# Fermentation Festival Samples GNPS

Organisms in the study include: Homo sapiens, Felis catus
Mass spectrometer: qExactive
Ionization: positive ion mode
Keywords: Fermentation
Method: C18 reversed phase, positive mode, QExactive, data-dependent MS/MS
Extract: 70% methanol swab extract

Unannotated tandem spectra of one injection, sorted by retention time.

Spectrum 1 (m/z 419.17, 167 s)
167.0701 426
173.0595 335
187.0751 87
205.0857 382
217.0857 351
247.0963 142
315.0857 457
330.1092 999
343.1171 127
383.1484 141

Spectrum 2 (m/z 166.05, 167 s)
100.9913 80
105.0338 999
106.0372 86
116.9663 34
119.0018 115
120.0808 48
142.9667 100
142.9785 89
145.0171 108
163.0276 579

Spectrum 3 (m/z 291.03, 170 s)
105.0337 259
116.9663 54
149.0597 37
202.9816 35
204.9973 25
220.9920 396
247.0076 999
261.0233 103
273.0231 505
291.0337 526

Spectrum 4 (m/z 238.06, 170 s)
105.0338 999
106.0372 31
149.0596 536
150.0627 23
150.9839 158
182.9738 60
194.9739 46
212.9842 192
215.0392 33
220.9891 86

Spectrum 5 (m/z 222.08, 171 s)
103.0244 42
105.0338 999
147.0501 172
149.0596 228
162.0913 41
165.0603 73
181.0340 82
191.0761 321
199.0452 95
207.0496 101

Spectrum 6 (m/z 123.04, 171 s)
105.0338 999
117.9663 32

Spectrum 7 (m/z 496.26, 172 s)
107.0494 999
121.0649 25
133.0648 212
145.0646 23
147.0803 114
161.0959 53
187.1115 299
281.1532 98

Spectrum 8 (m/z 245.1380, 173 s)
121.1013 999
135.1167 379
139.1115 638
145.1009 302
163.1116 850
181.1223 485
191.1064 256
217.0743 208
227.1269 467
245.1373 824

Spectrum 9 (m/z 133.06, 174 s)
103.0546 63
105.0702 999
115.0545 35
131.0857 37

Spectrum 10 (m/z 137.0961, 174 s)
107.0858 32
109.0651 117
109.1014 375
117.0701 12
119.0491 14
119.0857 321
122.0363 37
137.0960 999

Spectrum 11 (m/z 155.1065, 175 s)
107.0858 38
109.1014 999
111.0806 123
113.0598 36
113.9638 186
119.0857 141
127.1116 58
137.0959 204
140.0468 52
155.1064 152

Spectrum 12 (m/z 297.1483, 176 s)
105.0701 73
107.0494 450
133.0648 999
199.0754 60
211.0753 114
223.0748 96
237.0906 249
261.1266 41
279.1369 177
297.1458 90

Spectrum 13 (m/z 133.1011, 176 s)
103.0546 50
105.0702 999
115.0542 21
131.0854 52
133.1012 998

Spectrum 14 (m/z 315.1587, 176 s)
105.0702 45
107.0494 999
121.0648 25
133.0648 688
144.0807 24
149.0595 28
191.1067 23
243.0622 29
286.1800 54
298.1797 161

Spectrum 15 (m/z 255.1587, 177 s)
107.0860 105
121.0284 318
123.0807 193
141.0908 276
149.0597 205
151.0754 121
169.0858 999
179.0703 144
209.1532 183
237.1473 107

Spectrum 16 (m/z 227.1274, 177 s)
107.0859 214
111.0443 241
121.1013 211
123.0806 170
135.1167 567
145.1011 303
153.1272 199
163.1116 999
181.1222 325
227.1274 575

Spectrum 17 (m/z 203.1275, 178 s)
107.0858 93
111.1171 97
119.0859 105
121.1013 757
138.9862 44
139.1117 999
149.0963 101
157.1010 36
185.1170 84
203.1274 388

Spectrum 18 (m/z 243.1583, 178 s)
107.0857 248
111.0806 247
123.1169 999
133.1012 779
151.1117 269
161.0964 204
165.1274 193
187.1321 287
207.1377 228
243.1563 241

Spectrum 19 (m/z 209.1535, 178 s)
107.0858 734
109.1014 768
111.0443 807
111.0807 609
121.1013 505
133.1011 799
135.1167 795
145.1010 643
153.0909 999
163.1115 849

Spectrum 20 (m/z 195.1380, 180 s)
107.0857 647
119.0856 717
133.1014 374
135.0807 303
135.1167 999
137.0961 658
149.1323 401
159.1167 776
177.1272 733
195.1371 435

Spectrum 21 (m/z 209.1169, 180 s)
107.0858 557
109.1014 454
111.0443 999
111.0806 609
135.1168 773
145.1011 591
153.0909 454
153.1272 545
163.1116 899
191.1064 443

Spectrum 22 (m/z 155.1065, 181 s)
101.0601 72
109.0651 59
109.1015 999
113.0599 134
113.9639 231
119.0857 283
127.1117 165
131.9743 39
137.0960 376
155.1066 294

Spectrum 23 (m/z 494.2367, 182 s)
199.0750 44
211.0751 128
213.0905 63
223.0750 256
225.0909 58
237.0911 288
251.1065 151
261.1272 135
279.1377 968
297.1481 999

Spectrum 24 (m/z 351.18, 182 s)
144.0807 48
175.1479 51
207.1356 53
235.0939 999
251.1247 130
277.1046 121
293.1356 170
293.1717 147
333.2031 455
351.1766 893

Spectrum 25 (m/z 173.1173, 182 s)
109.1015 999
113.0599 176
113.0963 607
119.0857 567
122.0195 170
131.0855 661
137.0960 725
145.1013 202
150.0141 310
155.1065 944

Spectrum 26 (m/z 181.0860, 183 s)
105.0338 999
107.0858 117
121.1013 231
123.0442 861
135.0803 179
135.1168 193
139.9820 149
163.0752 132
163.1114 220
181.0852 137

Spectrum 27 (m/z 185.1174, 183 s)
107.0858 177
111.1171 135
121.1013 999
125.0961 57
131.0855 93
139.1116 507
149.0961 92
153.0542 62
167.1066 90
185.1155 207

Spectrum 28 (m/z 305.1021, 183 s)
203.0337 999
259.1152 23
305.1015 326

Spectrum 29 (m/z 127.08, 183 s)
109.0651 501
109.1014 999
116.9663 31

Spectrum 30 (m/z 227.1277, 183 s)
107.0858 171
109.1015 131
121.1013 176
127.0754 150
135.1168 613
145.1011 271
163.1116 999
181.1221 221
209.1171 112
227.1274 655

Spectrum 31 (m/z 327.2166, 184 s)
107.0859 999
109.0651 939
119.0860 526
123.0807 510
125.0961 982
127.0758 580
143.1063 563
145.1007 500
273.1849 542
291.1948 776

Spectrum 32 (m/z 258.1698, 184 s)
101.0602 25
104.0710 214
109.1015 145
113.0597 38
119.0858 138
137.0961 249
155.1066 999
212.2004 34
222.1486 69
240.1592 66

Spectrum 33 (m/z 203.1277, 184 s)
105.0705 65
107.0858 107
111.1169 135
121.1013 832
133.1014 70
139.1117 999
149.0962 107
157.1011 64
185.1174 81
203.1275 326

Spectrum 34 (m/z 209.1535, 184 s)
107.0859 521
109.1015 635
121.1013 359
133.1013 686
135.1169 645
145.1013 485
151.1117 441
153.0909 999
163.1116 633
209.1533 362

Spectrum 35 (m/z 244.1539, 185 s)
101.0602 30
109.1015 177
113.0599 37
119.0857 166
127.1116 21
137.0961 267
155.1066 999
163.1116 24
227.1278 60

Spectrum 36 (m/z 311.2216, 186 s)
107.0859 731
111.0807 511
123.0805 775
125.0962 900
127.1119 999
155.1065 666
165.1273 639
189.1273 772
225.1120 495
275.2003 654

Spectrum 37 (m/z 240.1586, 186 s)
109.1014 40
137.0959 44
154.1225 620
166.0863 95
194.1538 308
222.1486 999
240.1590 325

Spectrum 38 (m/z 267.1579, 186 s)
107.0858 214
121.1014 231
123.0807 207
151.0737 219
189.1269 203
191.1066 213
209.1169 231
231.1376 212
249.1478 305
267.1571 999

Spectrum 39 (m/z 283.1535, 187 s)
107.0495 999
107.0858 126
121.1012 122
135.1168 474
145.1011 250
163.1116 839
181.1221 169
189.1275 96
227.1276 633
283.1509 225

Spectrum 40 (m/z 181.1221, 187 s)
107.0859 411
121.0648 270
121.1014 805
135.0804 544
135.1169 640
139.9821 604
145.1011 337
163.0753 442
163.1118 689
181.1222 999

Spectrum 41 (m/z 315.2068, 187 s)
107.0494 67
133.0649 39
144.0808 103
149.0597 26
170.0964 24
243.0624 64
280.1693 40
286.1799 273
298.1799 999
315.2073 26

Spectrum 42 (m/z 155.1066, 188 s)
101.0601 56
107.0858 38
109.0651 34
109.1015 999
113.0599 114
113.9639 97
119.0857 240
127.1118 194
137.0961 306
155.1065 221

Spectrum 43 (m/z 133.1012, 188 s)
105.0702 738
115.0545 19
117.0699 17
122.0490 24
131.0856 42
133.1012 999

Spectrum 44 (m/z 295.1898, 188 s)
121.1014 177
125.0598 337
125.0961 203
127.1118 304
163.1116 182
167.1065 219
191.1064 269
195.1016 208
209.1171 999
295.1872 275

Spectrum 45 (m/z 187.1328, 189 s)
105.0700 57
109.1013 88
111.0808 68
123.1169 999
133.1012 330
141.1270 73
145.0646 58
147.0679 75
151.1115 68
187.1324 230

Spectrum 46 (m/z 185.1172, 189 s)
101.0601 56
105.0702 36
107.0858 139
111.1171 156
121.1013 999
131.0855 95
139.1116 455
149.0959 69
167.1062 29
185.1156 51

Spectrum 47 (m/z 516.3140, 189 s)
102.0683 391
124.0809 399
133.0857 999
185.1284 580
211.1440 157
288.1550 505
296.1972 183
324.1919 915
375.1522 167
437.2739 183

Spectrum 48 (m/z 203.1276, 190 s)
107.0858 57
111.1171 136
119.0858 37
121.1014 792
131.0856 49
139.1116 999
149.0959 99
167.1066 39
185.1173 70
203.1274 359

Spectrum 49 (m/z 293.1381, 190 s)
203.0701 41
205.0858 84
215.0701 79
221.0807 999
231.1376 67
233.0806 532
247.1324 39
257.1169 234
275.1274 607
293.1375 87

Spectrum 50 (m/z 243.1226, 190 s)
105.0702 181
107.0858 155
109.0286 214
119.0857 187
121.0649 158
133.1012 999
151.1116 332
161.0960 618
179.1065 285
189.0909 278

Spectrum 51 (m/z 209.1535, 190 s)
107.0858 825
133.1012 552
135.1168 999
145.1011 811
149.0596 560
151.1117 616
163.1116 970
177.0546 528
191.1429 711
209.1532 626

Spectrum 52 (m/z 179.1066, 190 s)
105.0338 216
105.0701 317
119.0858 432
133.1012 999
137.0597 98
137.0960 88
147.0442 100
151.1115 164
161.0960 450
179.1067 798

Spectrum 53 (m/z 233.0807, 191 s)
159.0802 29
187.0751 213
200.0466 29
205.0857 23
215.0700 999
233.0805 469

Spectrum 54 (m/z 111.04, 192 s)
111.0443 460
111.0807 999

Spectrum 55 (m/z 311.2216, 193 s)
107.0858 919
123.0805 600
125.0962 999
127.1118 891
147.1168 557
155.1066 623
165.1272 596
175.1480 615
189.1273 586
275.1999 786

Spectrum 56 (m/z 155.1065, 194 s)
101.0601 89
109.0651 55
109.1015 999
111.0811 52
113.0600 180
113.9640 285
119.0857 308
127.1119 236
137.0961 327
155.1065 272

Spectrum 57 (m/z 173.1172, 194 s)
109.1015 671
113.0600 106
119.0859 345
122.0195 186
127.1120 102
131.0855 188
137.0961 487
145.1007 104
150.0141 328
155.1066 999

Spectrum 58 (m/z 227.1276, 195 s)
107.0859 171
109.1015 77
119.0857 97
121.1013 153
123.0805 59
135.1168 565
145.1011 291
163.1116 999
181.1223 164
227.1275 719

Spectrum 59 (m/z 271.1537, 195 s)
105.0702 168
107.0858 211
109.1015 486
123.1169 133
133.1013 999
151.1117 512
225.0601 190
253.0544 97
253.1421 117
271.1524 174

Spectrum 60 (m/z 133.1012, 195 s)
105.0702 993
131.0854 46
133.1012 999

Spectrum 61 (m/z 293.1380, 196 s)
203.0702 43
205.0858 113
215.0700 100
221.0806 999
231.1379 72
233.0806 737
247.1323 40
257.1168 314
275.1274 774
293.1378 68

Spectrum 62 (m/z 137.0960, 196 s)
107.0859 35
109.0649 100
109.1014 409
117.0701 11
119.0857 350
122.0367 12
137.0961 999

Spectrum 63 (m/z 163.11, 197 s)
105.0338 115
107.0858 37
116.9663 180
117.0700 34
135.1168 38
139.9820 999
145.1010 51
163.1115 103

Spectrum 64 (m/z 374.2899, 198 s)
125.0962 233
127.1116 234
155.1067 346
175.1480 255
189.1269 149
193.1586 736
211.1689 999
275.1996 383
293.2107 473
311.2213 256

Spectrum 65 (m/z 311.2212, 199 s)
105.0701 439
107.0858 855
123.0805 399
125.0962 999
127.1118 826
155.1066 532
175.1480 717
189.1272 540
193.1586 819
275.2000 409

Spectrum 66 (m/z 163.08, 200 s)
105.0338 999
116.9663 48
139.9820 433

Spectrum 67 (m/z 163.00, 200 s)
105.0338 999
116.9664 38
139.9821 355

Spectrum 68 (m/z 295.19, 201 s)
121.1013 123
125.0598 250
127.1117 206
155.1065 86
163.1116 156
181.1221 166
191.1065 195
209.1170 999
223.0859 88
277.1336 102

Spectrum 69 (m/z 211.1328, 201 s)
105.0702 449
113.0599 570
119.0857 405
125.0962 819
133.1012 999
135.1168 437
147.1167 533
149.0596 470
175.1116 510
193.1222 442

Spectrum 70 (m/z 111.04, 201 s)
111.0443 366
111.0808 999
111.0919 135

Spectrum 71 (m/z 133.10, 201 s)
105.0702 999
131.0854 41
133.1012 988

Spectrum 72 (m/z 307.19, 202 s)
107.0495 170
123.0806 123
131.0492 108
135.0804 122
159.0806 124
173.0961 116
187.1118 113
271.1682 122
289.1794 326
307.1881 999

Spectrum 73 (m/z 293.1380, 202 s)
203.0697 44
205.0857 123
215.0699 116
221.0806 999
231.1376 83
233.0805 802
247.1324 47
257.1168 340
275.1273 853
293.1377 65

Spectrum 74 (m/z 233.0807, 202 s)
159.0804 26
187.0752 211
200.0469 25
205.0859 26
215.0700 999
233.0805 457

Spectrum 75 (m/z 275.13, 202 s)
187.0752 60
189.1273 138
205.0858 237
215.0701 290
229.1220 192
231.1376 52
233.0806 678
239.1064 130
257.1169 999
275.1276 604

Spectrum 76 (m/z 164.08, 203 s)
105.0338 436
106.0372 999
116.9663 49
117.9662 76
139.9820 91
140.9820 298
164.0787 562

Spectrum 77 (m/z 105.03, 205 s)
103.0545 21
105.0338 999

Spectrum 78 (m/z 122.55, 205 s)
100.0247 621
105.0337 856
105.0703 139
105.8727 89
116.9661 999
117.9665 378

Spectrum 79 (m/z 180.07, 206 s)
105.0338 999
106.0372 32
115.0067 66
133.0171 208
151.0276 79
173.0482 23
174.9849 26

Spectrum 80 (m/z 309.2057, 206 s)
107.0858 382
123.0805 388
125.0962 468
147.0440 447
149.0960 342
163.1117 440
205.1222 604
273.1842 476
291.1944 946
309.2033 999

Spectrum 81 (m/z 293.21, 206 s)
105.0701 35
107.0858 33
127.1117 36
203.0698 33
205.0857 33
221.0806 999
233.0805 158
257.1167 74
275.1274 284
275.1992 54

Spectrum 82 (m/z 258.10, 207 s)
105.0338 999
133.0171 55
163.0748 92
179.0012 176
191.0588 200
197.0118 775
209.0693 52
215.0224 286
230.1181 56
249.1005 63

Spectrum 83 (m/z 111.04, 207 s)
105.1461 999
108.3112 901

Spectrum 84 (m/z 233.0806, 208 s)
159.0803 20
187.0750 219
200.0468 25
215.0700 999
233.0804 454

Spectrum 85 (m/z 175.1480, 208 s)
105.0702 153
107.0857 57
117.0393 21
119.0856 411
131.0851 35
133.1011 512
147.1169 90
152.0773 20
157.1015 36
175.1479 999

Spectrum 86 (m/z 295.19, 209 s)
107.0857 337
121.1013 373
125.0599 346
127.1117 302
133.1012 321
147.1167 262
151.1118 272
191.1061 324
209.1170 999
277.2152 285

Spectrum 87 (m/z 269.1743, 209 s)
107.0858 599
117.0699 268
121.1013 388
131.0855 339
133.1011 377
135.1167 349
149.1324 999
159.1167 913
177.1272 376
269.1743 688

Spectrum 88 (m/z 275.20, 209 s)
105.0702 323
107.0858 154
119.0856 335
133.1011 464
145.1011 177
147.1167 347
159.1163 122
252.0703 149
257.1898 141
275.2002 999

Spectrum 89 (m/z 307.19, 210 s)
107.0859 61
135.0804 70
139.0754 68
163.0754 77
163.1113 96
205.1217 66
261.1838 69
271.1688 68
289.1791 208
307.1868 999

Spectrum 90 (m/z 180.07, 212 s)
105.0338 999
106.0370 39
112.9910 38
115.0068 60
131.0016 39
133.0171 131
151.0276 53
173.0483 83

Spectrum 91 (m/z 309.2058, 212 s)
107.0858 166
123.0805 189
125.0962 169
127.1118 172
193.1222 164
205.1221 477
223.1324 201
273.1844 254
291.1947 541
309.2023 999

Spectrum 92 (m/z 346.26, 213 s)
107.0858 516
109.1015 583
125.0961 417
133.1010 444
149.1323 650
155.1064 506
159.1166 414
173.1174 928
195.1377 789
275.2001 999

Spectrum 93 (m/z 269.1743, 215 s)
107.0858 535
117.0699 226
121.1013 374
131.0855 260
133.1012 380
135.1167 320
149.1324 999
159.1167 865
177.1274 335
269.1743 709

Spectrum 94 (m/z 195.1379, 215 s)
107.0858 588
117.0700 273
121.1014 309
131.0855 315
133.1012 795
135.1168 999
149.1324 727
159.1167 632
177.1273 476
195.1377 975

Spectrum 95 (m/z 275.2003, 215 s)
105.0702 316
107.0859 151
119.0857 299
131.0855 127
133.1012 518
145.1011 164
147.1167 285
159.1168 133
257.1895 141
275.2001 999

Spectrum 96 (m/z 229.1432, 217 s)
109.1014 999
111.0805 34
119.0857 79
137.0959 59
155.1065 217
173.1171 170
229.1431 309

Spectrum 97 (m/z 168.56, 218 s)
105.0338 999
106.0371 60
107.0859 42
109.1017 23
112.9912 66
115.0068 57
131.0016 72
133.0173 83
149.0119 26
151.0277 31

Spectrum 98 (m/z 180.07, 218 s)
105.0338 999
106.0371 42
112.9911 62
115.0069 37
131.0015 63
133.0172 70
149.0121 29
151.0273 27
171.0326 26
173.0481 129

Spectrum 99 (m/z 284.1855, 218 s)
105.0337 354
105.9266 27
106.0371 139
117.0912 62
163.0752 999
164.1150 44
169.1494 28
197.0114 187
215.0235 43
244.0637 58

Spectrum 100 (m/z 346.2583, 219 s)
107.0858 558
109.1013 488
121.1013 378
125.0961 496
133.1011 511
149.1320 389
155.1066 469
173.1172 558
195.1379 500
275.2003 999
